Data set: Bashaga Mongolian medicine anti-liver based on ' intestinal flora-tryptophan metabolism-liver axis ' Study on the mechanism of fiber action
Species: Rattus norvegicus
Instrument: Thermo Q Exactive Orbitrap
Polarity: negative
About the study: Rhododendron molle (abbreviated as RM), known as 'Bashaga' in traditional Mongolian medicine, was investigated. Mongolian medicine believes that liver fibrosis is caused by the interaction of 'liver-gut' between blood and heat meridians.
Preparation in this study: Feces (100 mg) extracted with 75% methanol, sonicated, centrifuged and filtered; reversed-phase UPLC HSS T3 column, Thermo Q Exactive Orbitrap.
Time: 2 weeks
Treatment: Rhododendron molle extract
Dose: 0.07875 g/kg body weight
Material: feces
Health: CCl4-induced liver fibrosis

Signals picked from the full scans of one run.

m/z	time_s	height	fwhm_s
273.1346	183	2.3e5	11
187.1081	183	2.2e5	11
273.0983	183	1.9e5	15
253.1194	183	1.7e5	11
173.0448	183	1.6e5	19
187.0969	183	1.6e5	17
269.1145	183	1.4e5	13
201.1239	183	1.4e5	9
227.1398	183	1.3e5	11
323.0807	183	1.1e5	23
263.0778	183	1.0e5	13
263.1501	183	9.6e4	9
205.1076	183	8.5e4	11
308.0807	183	8.3e4	21
286.0921	183	7.8e4	11
289.0392	183	7.7e4	11
249.0439	183	7.6e4	21
333.0763	183	7.4e4	11
301.0259	183	7.3e4	11
158.0814	183	6.7e4	26
325.0963	183	6.3e4	13
314.1248	183	5.8e4	11
122.8930	183	5.2e4	26
225.9263	183	5.0e4	19
290.0707	183	3.8e4	15
331.0130	183	3.7e4	13
310.0935	183	3.5e4	13
219.1234	185	3.8e5	13
214.1081	185	1.8e5	11
200.0923	185	1.8e5	13
215.0379	185	1.5e5	6
202.1080	185	1.1e5	9
302.1721	185	1.1e5	6
249.0074	185	9.7e4	17
212.0433	185	7.9e4	9
319.1399	185	7.6e4	15
191.0377	185	7.4e4	9
321.0653	185	7.0e4	30
317.1246	185	6.3e4	23
338.0889	185	6.3e4	15
443.2288	185	6.2e4	34
363.0761	185	5.4e4	9
337.1412	185	4.7e4	19
109.0395	185	4.5e4	30
349.1871	185	4.3e4	17
312.1092	185	4.0e4	19
122.0600	185	3.9e4	15
365.0911	185	3.9e4	15
164.9264	185	3.8e4	9
272.1142	185	3.8e4	13
339.1561	185	3.4e4	15
223.1085	185	3.4e4	11
322.0946	185	3.0e4	15
204.0296	187	5.8e5	11
301.0942	187	1.9e5	11
201.0222	187	1.6e5	11
205.0614	187	1.6e5	9
293.1510	187	1.2e5	15
317.0336	187	1.0e5	13
215.0492	187	8.5e4	11
293.0705	187	8.3e4	17
228.0874	187	7.4e4	30
269.0782	187	6.8e4	28
246.0441	187	5.6e4	19
389.0518	187	5.1e4	9
129.9352	187	4.8e4	13
333.0653	187	4.5e4	13
163.8966	187	4.2e4	9
285.1458	187	4.0e4	9
212.0924	187	3.9e4	26
252.9162	187	3.8e4	11
236.0560	187	3.7e4	19
190.0502	187	3.7e4	13
146.9650	189	3.0e5	24
263.0597	189	2.9e5	11
267.0910	189	2.9e5	9
303.1562	189	2.4e5	9
259.1298	189	2.3e5	11
229.1555	189	1.8e5	13
284.1141	189	1.8e5	9
124.0393	189	1.8e5	13
297.0660	189	1.4e5	11
179.0343	189	1.4e5	11
254.0668	189	1.3e5	11
311.1251	189	1.2e5	11
519.1437	189	1.1e5	13
247.1186	189	1.0e5	19
234.0403	189	1.0e5	9
365.1361	189	9.2e4	6
148.0395	189	8.9e4	9
229.0716	189	8.6e4	28
499.1281	189	8.5e4	6
214.8796	189	7.1e4	24
210.0403	189	6.8e4	17
319.0494	189	6.4e4	15
309.1458	189	6.2e4	17
225.0765	189	6.1e4	11
283.0938	189	6.0e4	28
242.1033	189	6.0e4	34
150.0551	189	6.0e4	32
